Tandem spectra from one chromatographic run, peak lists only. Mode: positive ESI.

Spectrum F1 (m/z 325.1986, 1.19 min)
mzs = { 88.078,93.069,153.038,263.103,264.732,276.978,280.156,283.267,285.300,307.228,322.089,323.080,323.208,325.196 };
intensities = { 13,10,8,4,4,5,9,15,7,17,9,10,10,100 };

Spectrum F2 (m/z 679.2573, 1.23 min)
mzs = { 268.164,284.313,337.105,338.114,365.135,366.067,366.133,367.139,505.315,633.211 };
intensities = { 3,2,54,11,100,4,24,6,2,2 };

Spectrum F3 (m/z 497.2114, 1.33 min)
mzs = { 261.104,283.218,336.966,337.045,337.105,338.031,338.103,459.124,471.311 };
intensities = { 8,3,2,10,100,3,32,3,3 };

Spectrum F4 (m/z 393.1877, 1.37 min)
mzs = { 88.070,148.962,149.018,182.146,183.027,183.075,183.093,184.097,233.003,233.075,234.071,267.174,274.915,324.885,325.651,362.962,363.149,370.196 };
intensities = { 3,10,6,6,9,3,7,7,13,100,16,9,8,6,3,7,6,7 };

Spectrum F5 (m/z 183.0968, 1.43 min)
mzs = { 97.952,97.975,101.940,113.968,123.045,141.966,159.962,165.090,183.100 };
intensities = { 12,8,2,2,4,9,8,7,100 };

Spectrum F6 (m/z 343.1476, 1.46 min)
mzs = { 105.016,105.034,163.075,164.021,164.077,232.081,271.105,277.137,283.816,316.893,323.256,325.972,341.178 };
intensities = { 5,34,100,5,16,5,4,5,4,4,4,7,4 };

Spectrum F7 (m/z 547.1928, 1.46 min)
mzs = { 233.079,234.028,234.088,335.176,337.049,337.104,337.155,338.017,338.073,338.106,339.107,339.133,396.992 };
intensities = { 10,2,3,3,16,100,3,2,8,11,2,4,3 };

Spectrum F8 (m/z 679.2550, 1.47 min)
mzs = { 184.094,209.059,301.064,337.105,338.118,339.103,365.134,366.138,367.142 };
intensities = { 3,2,2,60,5,3,100,25,9 };

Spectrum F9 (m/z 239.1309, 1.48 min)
mzs = { 105.016,105.033,117.090,118.093,162.995,163.037,163.073,164.065,172.047,176.029 };
intensities = { 22,49,13,20,8,19,100,25,6,22 };

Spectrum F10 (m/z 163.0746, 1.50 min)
mzs = { 91.051,105.027,163.073 };
intensities = { 23,56,100 };

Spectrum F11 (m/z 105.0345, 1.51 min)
mzs = { 104.009,105.009,105.033 };
intensities = { 16,30,100 };

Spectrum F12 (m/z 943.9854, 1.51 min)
mzs = { 95.008,232.944,321.922,341.103,358.210,365.721,381.247,424.468,431.945,436.104,454.933,480.256,484.148,515.005,519.066,650.251,657.952,677.928,677.975,748.035,752.132,789.882,897.538,901.916 };
intensities = { 100,45,71,69,52,15,25,76,33,84,63,55,39,51,16,63,71,40,20,51,27,49,41,28 };

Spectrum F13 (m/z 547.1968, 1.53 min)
mzs = { 233.076,234.085,337.104,338.105,339.082 };
intensities = { 18,4,100,16,3 };

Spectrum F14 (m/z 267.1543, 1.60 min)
mzs = { 112.124,164.929,165.025,181.073,215.044,265.265 };
intensities = { 100,37,82,78,22,82 };

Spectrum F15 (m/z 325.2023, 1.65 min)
mzs = { 105.039,163.038,231.032,232.050,251.071,252.291,253.203,303.019,304.031,323.125,323.178,325.204 };
intensities = { 17,10,15,13,17,4,9,7,9,9,7,100 };

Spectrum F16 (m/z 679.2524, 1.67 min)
mzs = { 337.105,338.098,365.011,365.135,366.135,367.161 };
intensities = { 48,9,5,100,10,3 };

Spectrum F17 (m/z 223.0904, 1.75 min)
mzs = { 110.860,206.093 };
intensities = { 35,100 };

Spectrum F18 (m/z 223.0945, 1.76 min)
mzs = { 145.057,185.013,199.063 };
intensities = { 20,100,63 };

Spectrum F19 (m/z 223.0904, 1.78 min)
mzs = { 149.024,161.099,180.078,199.057,204.065,213.049,215.022 };
intensities = { 35,79,47,73,100,60,55 };

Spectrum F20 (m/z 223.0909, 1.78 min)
mzs = { 153.947,223.094 };
intensities = { 6,100 };

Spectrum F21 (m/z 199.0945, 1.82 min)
mzs = { 90.587,199.094 };
intensities = { 5,100 };

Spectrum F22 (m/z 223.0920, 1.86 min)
mzs = { 105.036,147.108,205.069,213.013,223.090 };
intensities = { 4,6,5,5,100 };

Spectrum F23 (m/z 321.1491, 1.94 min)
mzs = { 145.096,182.887,201.125,223.086,303.072,303.138,304.137,319.132,319.229 };
intensities = { 19,21,13,25,17,100,82,13,14 };

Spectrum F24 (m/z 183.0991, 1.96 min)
mzs = { 93.069,109.103,113.966,115.923,123.073,125.044,125.061,134.014,137.097,159.969,165.091,183.098 };
intensities = { 4,13,14,13,17,10,23,6,10,10,28,100 };

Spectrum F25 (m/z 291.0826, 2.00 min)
mzs = { 123.029,123.088,139.037,140.048,147.044,149.029,151.040,163.058,165.050,166.018,169.033,179.068,207.063,208.071,233.083,253.014,273.073,281.033,289.128 };
intensities = { 3,15,100,11,27,13,15,11,29,7,12,15,29,11,15,15,20,16,11 };

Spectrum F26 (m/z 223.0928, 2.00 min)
mzs = { 84.080,200.942,205.086,223.094 };
intensities = { 7,6,3,100 };

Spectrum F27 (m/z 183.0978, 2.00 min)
mzs = { 113.946,127.043,146.181,159.964,165.090,177.989,183.097 };
intensities = { 27,35,12,85,45,37,100 };

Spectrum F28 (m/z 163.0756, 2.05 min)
mzs = { 105.041,163.073 };
intensities = { 11,100 };

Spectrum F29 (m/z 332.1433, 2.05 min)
mzs = { 105.019,105.990,149.056,149.995,150.059,151.092,167.070,183.062,191.082,209.903,235.049,247.050,297.170,312.137,315.097 };
intensities = { 5,4,100,3,14,9,9,4,4,3,5,4,3,4,14 };

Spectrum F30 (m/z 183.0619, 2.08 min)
mzs = { 96.093,109.067,137.094,159.943,159.973,165.059,165.092,183.061 };
intensities = { 42,28,31,22,48,22,45,100 };

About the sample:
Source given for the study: environmental samples
Acquired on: maXis
Study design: Soil swabs were collected near human cadavers placed outdoors at three facilities across four seasons to follow metabolite changes during decomposition. Blank swabs and solvent blanks were included.
Material: soil swab near human cadaver
Treatment: cadaver decomposition
Method: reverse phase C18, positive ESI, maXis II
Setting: temperate forest facility
Title: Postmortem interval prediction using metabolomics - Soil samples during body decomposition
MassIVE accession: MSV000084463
